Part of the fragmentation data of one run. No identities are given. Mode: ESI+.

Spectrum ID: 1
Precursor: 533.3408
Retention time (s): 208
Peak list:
89.060 (666)
133.085 (1000)
166.088 (175)
177.113 (694)
221.138 (321)
516.826 (177)
524.825 (267)
525.330 (246)
527.303 (414)
527.805 (194)

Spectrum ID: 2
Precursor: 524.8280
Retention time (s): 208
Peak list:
89.058 (739)
103.037 (201)
131.068 (170)
133.083 (1000)
134.087 (166)
177.110 (952)
210.114 (170)
221.137 (263)
243.151 (156)
523.274 (399)

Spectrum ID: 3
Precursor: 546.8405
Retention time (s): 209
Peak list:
89.059 (842)
133.085 (1000)
144.078 (157)
166.087 (258)
177.112 (647)
199.125 (315)
221.135 (510)
265.164 (186)
309.197 (188)
545.282 (617)

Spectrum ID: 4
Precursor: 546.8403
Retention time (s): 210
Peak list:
89.059 (1000)
133.084 (553)
177.112 (437)
188.100 (240)
221.138 (361)
230.146 (247)
243.148 (284)
265.167 (249)
545.284 (511)
546.844 (351)

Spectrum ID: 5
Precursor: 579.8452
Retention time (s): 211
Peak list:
89.057 (536)
133.085 (884)
177.113 (576)
188.104 (305)
568.850 (311)
569.358 (348)
571.330 (584)
571.835 (341)
577.364 (396)
579.843 (1000)

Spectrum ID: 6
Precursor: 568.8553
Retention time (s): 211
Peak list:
89.059 (1000)
133.085 (943)
144.077 (147)
177.112 (411)
188.102 (198)
221.137 (427)
232.131 (252)
254.139 (188)
265.164 (292)
568.856 (180)

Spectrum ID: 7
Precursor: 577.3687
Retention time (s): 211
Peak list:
89.058 (1000)
133.084 (767)
144.073 (190)
177.112 (501)
221.136 (181)
568.856 (393)
569.358 (320)
571.333 (436)
571.842 (257)
577.369 (365)

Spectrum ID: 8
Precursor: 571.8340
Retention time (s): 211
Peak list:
89.059 (1000)
133.085 (926)
177.112 (615)
188.107 (208)
199.126 (154)
232.127 (170)
254.141 (144)
276.158 (200)
371.229 (143)
569.860 (179)

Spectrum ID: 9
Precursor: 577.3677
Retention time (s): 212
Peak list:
89.060 (539)
133.086 (1000)
144.075 (450)
166.091 (309)
177.110 (398)
276.149 (230)
568.858 (302)
569.361 (246)
571.331 (609)
577.367 (322)

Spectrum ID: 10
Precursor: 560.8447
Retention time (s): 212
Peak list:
89.059 (784)
131.068 (162)
133.085 (1000)
155.097 (118)
168.109 (125)
177.112 (509)
178.115 (137)
199.124 (216)
221.134 (187)
265.158 (241)

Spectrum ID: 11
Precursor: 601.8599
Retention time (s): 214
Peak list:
89.059 (703)
133.085 (854)
177.112 (574)
221.140 (308)
590.866 (527)
593.350 (572)
593.847 (335)
599.381 (404)
599.892 (288)
601.860 (1000)

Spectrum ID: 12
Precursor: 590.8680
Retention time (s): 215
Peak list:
87.046 (219)
89.060 (1000)
133.085 (649)
177.109 (708)
188.102 (166)
221.138 (652)
243.150 (182)
254.143 (172)
582.869 (166)
589.321 (172)

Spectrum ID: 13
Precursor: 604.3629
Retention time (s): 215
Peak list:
89.060 (669)
133.085 (1000)
177.112 (452)
199.126 (130)
221.140 (158)
243.153 (207)
593.352 (116)
593.848 (138)
601.866 (505)
602.364 (239)

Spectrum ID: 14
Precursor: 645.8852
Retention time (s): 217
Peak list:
89.060 (597)
133.085 (817)
177.108 (433)
221.139 (383)
634.893 (267)
635.396 (575)
637.360 (403)
643.407 (583)
643.908 (431)
645.885 (1000)

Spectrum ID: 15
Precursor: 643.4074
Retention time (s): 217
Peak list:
89.061 (648)
133.084 (877)
177.111 (320)
221.139 (246)
254.140 (325)
622.032 (235)
634.896 (469)
635.398 (493)
637.376 (220)
643.411 (1000)

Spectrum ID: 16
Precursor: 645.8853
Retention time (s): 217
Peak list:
89.059 (538)
133.086 (472)
177.108 (255)
634.892 (291)
635.397 (236)
637.375 (321)
637.872 (245)
643.406 (328)
643.907 (372)
645.886 (1000)

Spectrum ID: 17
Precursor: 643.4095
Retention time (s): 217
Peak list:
89.059 (830)
124.079 (257)
133.085 (489)
166.089 (186)
221.139 (198)
274.179 (226)
634.895 (473)
635.395 (366)
637.380 (191)
643.410 (1000)

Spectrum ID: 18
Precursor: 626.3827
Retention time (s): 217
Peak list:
89.059 (140)
133.086 (256)
177.110 (176)
221.136 (60)
541.008 (47)
622.035 (113)
622.949 (69)
623.031 (1000)
623.880 (86)
624.035 (241)

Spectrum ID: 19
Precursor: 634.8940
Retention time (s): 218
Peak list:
80.054 (348)
89.059 (797)
133.084 (1000)
177.112 (497)
199.128 (245)
221.136 (219)
317.706 (319)
626.383 (365)
633.345 (751)
634.901 (506)

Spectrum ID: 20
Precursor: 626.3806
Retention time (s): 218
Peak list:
89.060 (119)
133.085 (92)
177.113 (91)
221.136 (75)
245.937 (52)
393.968 (64)
394.970 (55)
541.006 (53)
623.029 (1000)
624.033 (331)

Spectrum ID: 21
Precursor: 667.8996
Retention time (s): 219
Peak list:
89.058 (295)
133.085 (794)
177.114 (447)
656.911 (316)
657.410 (212)
659.388 (430)
659.892 (182)
665.425 (837)
665.918 (340)
667.897 (1000)

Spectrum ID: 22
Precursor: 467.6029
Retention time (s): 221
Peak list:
80.054 (224)
89.060 (688)
102.067 (492)
124.081 (193)
133.086 (1000)
144.077 (296)
166.091 (467)
177.111 (259)
188.101 (305)
215.128 (377)

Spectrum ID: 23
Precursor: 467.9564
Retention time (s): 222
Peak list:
87.042 (146)
89.058 (573)
102.067 (227)
124.082 (174)
133.085 (569)
155.101 (301)
177.112 (1000)
215.126 (783)
221.139 (255)
453.276 (167)

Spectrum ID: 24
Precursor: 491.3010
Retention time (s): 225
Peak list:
87.042 (195)
89.058 (601)
102.067 (633)
124.079 (537)
133.084 (958)
155.098 (725)
166.088 (320)
175.088 (268)
177.111 (1000)
489.228 (738)

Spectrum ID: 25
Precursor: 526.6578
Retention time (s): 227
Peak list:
89.059 (983)
102.067 (167)
124.081 (282)
133.085 (1000)
144.072 (206)
166.090 (368)
177.111 (498)
215.126 (333)
221.140 (196)
232.130 (179)

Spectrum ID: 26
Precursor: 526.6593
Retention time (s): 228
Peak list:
89.058 (1000)
131.068 (194)
133.085 (766)
134.088 (204)
177.111 (791)
199.125 (154)
215.125 (564)
221.136 (280)
243.154 (212)
254.143 (174)

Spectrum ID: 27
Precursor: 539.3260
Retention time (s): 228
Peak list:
89.059 (688)
124.081 (256)
133.084 (1000)
166.090 (314)
177.111 (633)
188.101 (293)
215.131 (541)
221.140 (356)
315.194 (198)
523.310 (306)

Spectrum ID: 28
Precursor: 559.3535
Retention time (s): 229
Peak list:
89.060 (190)
133.085 (217)
197.118 (113)
215.127 (1000)
216.130 (149)
259.159 (145)
303.180 (187)
523.307 (162)
557.642 (118)
559.357 (142)

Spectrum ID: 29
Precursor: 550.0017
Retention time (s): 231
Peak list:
87.043 (150)
89.058 (461)
102.069 (173)
117.089 (234)
124.078 (272)
133.085 (1000)
177.111 (569)
199.122 (207)
243.153 (150)
424.719 (124)

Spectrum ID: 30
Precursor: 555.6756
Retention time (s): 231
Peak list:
80.054 (225)
89.060 (1000)
124.080 (190)
133.085 (538)
146.090 (301)
155.098 (244)
177.112 (506)
188.102 (247)
215.127 (422)
265.173 (178)

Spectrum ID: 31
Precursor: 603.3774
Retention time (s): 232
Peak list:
89.061 (115)
215.129 (1000)
216.131 (133)
259.149 (160)
303.181 (183)
567.340 (223)
568.336 (113)
585.349 (360)
586.356 (139)
603.377 (211)

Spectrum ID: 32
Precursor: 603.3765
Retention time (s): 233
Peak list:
89.058 (336)
133.087 (367)
197.116 (135)
215.128 (1000)
259.154 (144)
303.182 (212)
585.346 (239)
601.343 (124)
601.668 (303)
603.385 (224)

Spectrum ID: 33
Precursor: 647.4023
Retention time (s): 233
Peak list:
89.057 (156)
125.095 (100)
133.083 (136)
215.126 (1000)
216.128 (198)
259.154 (190)
303.181 (196)
611.367 (109)
629.374 (215)
647.404 (292)

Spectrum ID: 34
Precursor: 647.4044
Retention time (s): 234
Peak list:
215.128 (1000)
216.136 (109)
259.156 (178)
303.182 (73)
304.183 (106)
331.155 (55)
347.204 (99)
629.373 (134)
643.995 (65)
647.407 (192)

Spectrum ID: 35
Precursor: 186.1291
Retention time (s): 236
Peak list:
79.018 (110)
101.044 (113)
127.092 (272)
128.096 (104)
135.088 (104)
137.963 (110)
139.108 (100)
145.100 (275)
163.113 (1000)
186.130 (123)

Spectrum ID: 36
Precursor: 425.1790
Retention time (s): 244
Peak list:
96.976 (208)
117.091 (124)
133.058 (101)
159.111 (96)
229.139 (115)
365.155 (273)
388.228 (130)
423.151 (107)
423.216 (146)
425.182 (1000)

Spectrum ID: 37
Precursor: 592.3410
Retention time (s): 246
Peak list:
111.073 (459)
133.085 (712)
155.104 (383)
199.127 (493)
419.232 (342)
442.801 (377)
464.220 (397)
555.539 (432)
590.252 (322)
592.338 (1000)

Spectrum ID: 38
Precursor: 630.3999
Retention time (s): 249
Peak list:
80.057 (155)
89.061 (172)
133.081 (152)
177.106 (346)
199.132 (1000)
221.106 (142)
243.150 (122)
244.099 (162)
303.845 (129)
576.747 (132)

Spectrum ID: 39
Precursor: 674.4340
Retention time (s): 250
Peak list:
89.060 (117)
177.113 (134)
192.883 (117)
199.130 (1000)
271.177 (168)
433.196 (124)
452.895 (113)
475.508 (113)
664.400 (124)
674.425 (639)

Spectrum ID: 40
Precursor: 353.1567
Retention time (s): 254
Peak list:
93.065 (113)
95.047 (101)
121.101 (101)
151.110 (120)
197.086 (123)
235.134 (409)
292.094 (101)
293.139 (173)
295.157 (211)
353.154 (1000)

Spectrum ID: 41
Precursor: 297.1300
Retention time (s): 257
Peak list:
95.084 (100)
99.120 (62)
127.113 (72)
135.078 (98)
201.083 (58)
215.132 (84)
237.110 (125)
273.027 (60)
295.154 (131)
297.134 (1000)

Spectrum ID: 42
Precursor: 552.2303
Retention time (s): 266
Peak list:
133.088 (131)
273.070 (119)
341.406 (134)
423.096 (107)
432.916 (107)
511.194 (392)
513.260 (122)
529.211 (1000)
530.234 (160)
550.411 (101)

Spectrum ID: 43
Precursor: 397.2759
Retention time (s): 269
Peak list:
87.089 (67)
177.106 (76)
224.948 (71)
295.978 (69)
318.207 (67)
333.841 (65)
357.280 (100)
362.362 (61)
395.030 (67)
397.271 (1000)

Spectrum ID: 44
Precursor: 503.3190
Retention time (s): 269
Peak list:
117.091 (140)
256.010 (110)
277.171 (133)
295.154 (133)
321.196 (106)
350.262 (113)
378.111 (133)
444.204 (156)
467.174 (120)
503.319 (1000)

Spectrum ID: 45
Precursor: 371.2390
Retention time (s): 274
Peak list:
89.061 (92)
101.095 (86)
143.023 (86)
285.135 (100)
339.008 (109)
341.063 (92)
358.009 (135)
369.196 (178)
369.241 (112)
371.239 (1000)

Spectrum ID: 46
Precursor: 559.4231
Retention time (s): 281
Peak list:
117.092 (664)
135.104 (173)
175.133 (491)
176.137 (270)
223.094 (195)
373.210 (190)
527.570 (190)
541.334 (204)
541.388 (1000)
559.423 (235)

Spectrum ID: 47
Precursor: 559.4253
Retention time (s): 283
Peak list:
117.092 (754)
146.093 (195)
175.114 (287)
175.135 (805)
225.186 (210)
233.176 (518)
291.217 (246)
537.467 (205)
541.394 (677)
557.288 (1000)

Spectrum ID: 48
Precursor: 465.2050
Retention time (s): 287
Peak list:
96.077 (429)
200.042 (519)
205.159 (714)
210.898 (494)
285.149 (507)
325.000 (442)
389.134 (442)
407.202 (1000)
418.163 (416)
434.261 (455)

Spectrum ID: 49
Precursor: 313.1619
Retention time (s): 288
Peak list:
138.998 (71)
175.036 (99)
179.112 (89)
195.129 (74)
213.104 (105)
246.978 (102)
271.172 (74)
295.246 (112)
297.253 (66)
313.164 (1000)

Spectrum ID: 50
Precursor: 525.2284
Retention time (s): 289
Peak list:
105.068 (125)
117.069 (161)
145.101 (119)
263.170 (158)
285.145 (119)
345.169 (125)
405.185 (146)
406.189 (110)
465.210 (137)
525.224 (1000)

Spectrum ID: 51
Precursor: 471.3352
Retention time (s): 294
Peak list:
89.060 (30)
133.087 (30)
171.137 (1000)
172.140 (109)
453.305 (178)
454.310 (51)
469.204 (36)

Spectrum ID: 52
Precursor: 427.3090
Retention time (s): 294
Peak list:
133.087 (28)
171.137 (1000)
172.140 (79)
409.279 (127)
410.283 (36)

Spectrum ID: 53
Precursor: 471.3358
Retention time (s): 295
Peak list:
89.060 (29)
133.085 (40)
171.137 (1000)
172.139 (106)
453.304 (170)
454.309 (57)
471.333 (44)

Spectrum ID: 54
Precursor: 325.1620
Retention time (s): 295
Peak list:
87.041 (66)
98.984 (174)
123.117 (194)
183.036 (88)
262.973 (98)
265.135 (81)
303.964 (76)
308.166 (64)
323.182 (157)
325.157 (1000)

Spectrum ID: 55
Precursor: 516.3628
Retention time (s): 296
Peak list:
89.058 (24)
133.085 (44)
171.137 (1000)
172.141 (117)
497.331 (231)
498.335 (45)
514.359 (285)

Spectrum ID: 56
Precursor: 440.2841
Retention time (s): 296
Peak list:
103.037 (45)
171.109 (44)
171.138 (1000)
172.142 (139)
379.200 (37)
383.681 (34)
391.140 (42)
414.165 (55)
423.263 (36)
440.281 (143)

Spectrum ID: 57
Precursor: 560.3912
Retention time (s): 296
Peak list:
89.059 (44)
133.085 (65)
171.137 (1000)
172.141 (116)
177.111 (30)
215.166 (25)
541.357 (291)
542.361 (69)
558.385 (664)
560.388 (42)

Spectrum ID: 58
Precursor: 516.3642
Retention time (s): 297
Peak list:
89.059 (43)
133.085 (42)
171.137 (1000)
172.140 (116)
177.112 (36)
497.332 (181)
498.335 (49)
514.359 (220)

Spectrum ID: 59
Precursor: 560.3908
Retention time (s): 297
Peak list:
89.060 (50)
133.085 (56)
171.138 (1000)
172.141 (106)
177.111 (24)
541.359 (182)
542.361 (35)
558.385 (433)
560.390 (21)

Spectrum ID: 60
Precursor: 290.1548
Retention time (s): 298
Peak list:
161.063 (670)
171.140 (1000)
196.084 (766)
205.079 (457)
218.102 (724)
226.089 (372)
227.102 (500)
233.070 (543)
254.102 (372)
277.092 (457)

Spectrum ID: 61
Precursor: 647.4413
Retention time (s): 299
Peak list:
89.059 (59)
133.085 (69)
171.138 (1000)
172.140 (94)
177.111 (32)
629.411 (140)
630.414 (43)
647.439 (211)

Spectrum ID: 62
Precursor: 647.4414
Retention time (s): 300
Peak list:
89.058 (76)
133.086 (94)
171.137 (1000)
172.141 (88)
177.112 (21)
215.161 (22)
303.222 (20)
629.410 (136)
630.410 (41)
647.440 (193)

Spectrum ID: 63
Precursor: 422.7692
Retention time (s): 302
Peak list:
127.110 (50)
161.069 (50)
171.138 (1000)
172.144 (112)
177.109 (59)
240.116 (68)
273.171 (51)
364.065 (54)
392.156 (69)
402.172 (87)

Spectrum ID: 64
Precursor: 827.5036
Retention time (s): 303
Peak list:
100.031 (53)
171.138 (191)
172.140 (83)
175.105 (47)
183.082 (47)
801.043 (74)
811.676 (53)
823.532 (147)
824.568 (89)
827.495 (1000)

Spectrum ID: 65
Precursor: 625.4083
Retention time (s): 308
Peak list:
245.935 (41)
247.931 (37)
267.939 (34)
393.970 (46)
411.251 (187)
412.253 (70)
475.992 (31)
540.007 (82)
622.028 (1000)
623.031 (283)

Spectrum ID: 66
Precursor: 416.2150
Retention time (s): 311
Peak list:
107.085 (22)
119.084 (1000)
120.088 (108)
135.080 (138)

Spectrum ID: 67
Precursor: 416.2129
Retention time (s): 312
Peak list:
87.043 (22)
91.052 (20)
119.085 (1000)
120.088 (126)
129.054 (35)
133.062 (31)
135.079 (153)
136.084 (23)
147.065 (28)
281.139 (21)

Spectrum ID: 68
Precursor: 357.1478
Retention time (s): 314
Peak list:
117.069 (67)
127.144 (79)
145.065 (87)
224.094 (75)
260.128 (72)
315.094 (87)
332.192 (72)
337.198 (89)
355.251 (62)
357.146 (1000)

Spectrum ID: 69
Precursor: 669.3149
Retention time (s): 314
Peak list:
271.187 (54)
321.146 (61)
343.131 (118)
357.147 (1000)
358.139 (113)
414.076 (66)
546.852 (78)
561.579 (66)
572.355 (88)
629.401 (59)

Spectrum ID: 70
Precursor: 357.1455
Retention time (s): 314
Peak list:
83.086 (78)
91.053 (70)
139.049 (44)
220.067 (52)
273.160 (55)
312.000 (46)
316.190 (54)
333.196 (74)
355.278 (67)
357.144 (1000)

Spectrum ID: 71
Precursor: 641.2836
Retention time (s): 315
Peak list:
199.149 (105)
520.251 (61)
581.193 (59)
581.265 (161)
582.259 (61)
589.116 (66)
610.349 (81)
638.614 (61)
639.294 (183)
641.281 (1000)

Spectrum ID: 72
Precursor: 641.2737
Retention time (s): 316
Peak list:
129.071 (87)
143.082 (89)
199.146 (171)
519.270 (89)
521.227 (154)
579.281 (83)
580.285 (98)
581.260 (177)
639.300 (391)
641.278 (1000)

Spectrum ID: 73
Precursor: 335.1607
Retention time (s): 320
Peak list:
93.072 (613)
95.083 (403)
109.098 (323)
117.067 (693)
133.100 (403)
137.137 (484)
157.131 (645)
179.178 (1000)
197.151 (339)
317.216 (355)

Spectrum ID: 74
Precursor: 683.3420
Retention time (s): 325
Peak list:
323.254 (123)
335.173 (137)
337.201 (151)
357.149 (1000)
358.149 (263)
371.164 (630)
372.164 (179)
680.454 (219)
681.312 (126)
681.422 (210)

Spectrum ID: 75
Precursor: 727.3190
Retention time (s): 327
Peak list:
143.086 (95)
225.157 (91)
547.249 (146)
608.275 (82)
665.315 (86)
667.303 (263)
684.170 (84)
703.306 (105)
725.341 (486)
727.313 (1000)

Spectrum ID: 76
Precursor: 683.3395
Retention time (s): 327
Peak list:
155.080 (136)
344.221 (126)
357.147 (1000)
358.150 (203)
371.161 (618)
621.297 (120)
679.439 (141)
681.300 (285)
681.453 (115)
683.333 (128)

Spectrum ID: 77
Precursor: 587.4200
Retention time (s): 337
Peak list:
89.060 (45)
133.084 (39)
177.112 (22)
199.169 (1000)
200.172 (130)
569.391 (228)
570.394 (62)
584.280 (22)
587.419 (171)

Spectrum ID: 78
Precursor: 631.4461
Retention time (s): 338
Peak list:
89.060 (30)
133.085 (33)
177.111 (23)
199.169 (1000)
200.171 (106)
613.418 (137)
614.418 (36)
631.448 (179)

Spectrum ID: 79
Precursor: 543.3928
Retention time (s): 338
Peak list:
89.059 (37)
133.085 (35)
199.168 (1000)
200.172 (139)
525.363 (216)
526.366 (56)
543.391 (51)

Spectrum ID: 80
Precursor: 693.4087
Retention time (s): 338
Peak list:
136.083 (36)
239.147 (37)
323.273 (39)
349.182 (78)
371.162 (55)
552.530 (48)
635.391 (39)
690.442 (44)
691.456 (74)
693.403 (1000)

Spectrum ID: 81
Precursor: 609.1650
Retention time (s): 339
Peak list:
163.040 (385)
199.168 (1000)
207.065 (362)
237.075 (409)
399.106 (178)
429.122 (185)
591.153 (218)
605.350 (164)
606.353 (456)
607.348 (444)

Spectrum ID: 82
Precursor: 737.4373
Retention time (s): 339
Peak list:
133.090 (56)
199.169 (86)
200.167 (97)
509.748 (59)
677.314 (59)
679.308 (73)
734.477 (89)
734.557 (73)
735.496 (137)
737.430 (1000)

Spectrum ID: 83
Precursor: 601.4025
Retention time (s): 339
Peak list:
103.036 (93)
131.068 (99)
199.169 (1000)
200.171 (103)
208.070 (60)
394.725 (56)
497.141 (58)
547.340 (73)
583.374 (70)
601.394 (171)

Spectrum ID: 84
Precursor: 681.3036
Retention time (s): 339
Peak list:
373.168 (23)
679.320 (31)
679.426 (1000)

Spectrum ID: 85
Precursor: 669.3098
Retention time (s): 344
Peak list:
117.072 (67)
227.181 (125)
228.187 (71)
489.239 (77)
547.285 (81)
549.271 (94)
609.295 (201)
610.293 (127)
667.333 (201)
669.313 (1000)

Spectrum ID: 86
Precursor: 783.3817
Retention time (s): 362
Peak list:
89.058 (188)
385.166 (191)
543.291 (204)
720.353 (134)
723.348 (132)
725.382 (129)
759.362 (164)
779.372 (140)
781.405 (952)
783.379 (1000)

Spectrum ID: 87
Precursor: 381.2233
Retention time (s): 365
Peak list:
111.114 (104)
115.040 (93)
119.081 (110)
257.041 (90)
321.198 (209)
322.199 (164)
342.231 (93)
359.226 (104)
361.238 (104)
381.227 (1000)

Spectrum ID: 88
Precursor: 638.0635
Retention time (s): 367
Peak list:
89.059 (897)
121.064 (369)
133.085 (1000)
177.111 (599)
221.139 (430)
291.233 (410)
630.399 (376)
636.074 (368)
636.404 (751)
638.062 (816)

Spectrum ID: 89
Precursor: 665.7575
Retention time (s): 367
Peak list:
85.100 (438)
89.059 (409)
121.064 (398)
133.084 (1000)
177.112 (736)
221.139 (441)
247.205 (667)
451.226 (427)
663.774 (409)
665.751 (624)

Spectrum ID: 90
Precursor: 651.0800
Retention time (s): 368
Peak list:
89.059 (1000)
133.084 (519)
166.088 (436)
177.110 (960)
210.120 (266)
221.139 (243)
254.141 (292)
645.069 (353)
649.434 (432)
651.080 (853)

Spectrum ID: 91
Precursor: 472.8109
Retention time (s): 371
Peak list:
83.085 (41)
89.058 (115)
124.082 (36)
133.085 (89)
177.111 (52)
183.174 (72)
210.116 (35)
227.199 (1000)
228.202 (107)
373.719 (40)

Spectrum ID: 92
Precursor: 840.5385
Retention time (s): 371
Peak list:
133.084 (19)
227.201 (65)
228.205 (37)
229.205 (15)
639.358 (23)
836.581 (34)
837.502 (40)
837.591 (20)
838.004 (36)
840.538 (1000)

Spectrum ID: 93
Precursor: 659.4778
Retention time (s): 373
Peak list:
89.059 (57)
133.085 (61)
177.112 (23)
227.200 (1000)
228.204 (153)
641.446 (99)
642.453 (35)
659.479 (161)

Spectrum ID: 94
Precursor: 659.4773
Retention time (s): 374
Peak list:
89.059 (52)
133.085 (64)
177.111 (21)
227.200 (1000)
228.204 (149)
641.449 (122)
642.450 (37)
659.477 (203)

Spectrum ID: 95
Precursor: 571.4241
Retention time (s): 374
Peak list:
89.059 (30)
133.085 (36)
227.200 (1000)
228.203 (148)
553.395 (167)
554.399 (51)
571.425 (111)

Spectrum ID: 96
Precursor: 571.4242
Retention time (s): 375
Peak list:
89.059 (36)
133.085 (45)
177.111 (21)
227.200 (1000)
228.203 (142)
553.395 (224)
554.399 (69)
571.425 (140)

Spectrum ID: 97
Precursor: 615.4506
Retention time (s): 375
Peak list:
89.059 (45)
133.085 (50)
227.200 (1000)
228.203 (151)
597.421 (119)
598.425 (35)
615.451 (127)

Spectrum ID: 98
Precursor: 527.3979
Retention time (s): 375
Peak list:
89.059 (23)
133.084 (37)
227.200 (1000)
228.203 (147)
509.369 (153)
510.372 (61)
527.399 (51)

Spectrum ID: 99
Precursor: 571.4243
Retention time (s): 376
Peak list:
89.059 (39)
133.085 (42)
177.112 (28)
227.200 (1000)
228.203 (149)
553.395 (236)
554.398 (69)
571.424 (146)

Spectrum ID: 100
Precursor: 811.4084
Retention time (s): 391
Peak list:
451.280 (106)
511.301 (151)
571.302 (92)
689.380 (66)
691.370 (122)
749.407 (83)
751.383 (215)
809.426 (440)
809.517 (135)
811.414 (1000)

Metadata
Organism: Homo sapiens
MS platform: maXis
Study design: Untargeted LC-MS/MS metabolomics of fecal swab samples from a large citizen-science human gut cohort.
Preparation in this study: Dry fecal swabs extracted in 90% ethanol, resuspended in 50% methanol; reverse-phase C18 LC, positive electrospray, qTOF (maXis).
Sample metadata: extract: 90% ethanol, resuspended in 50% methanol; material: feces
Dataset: AmericanGut3K dataset
Keywords: Fecal
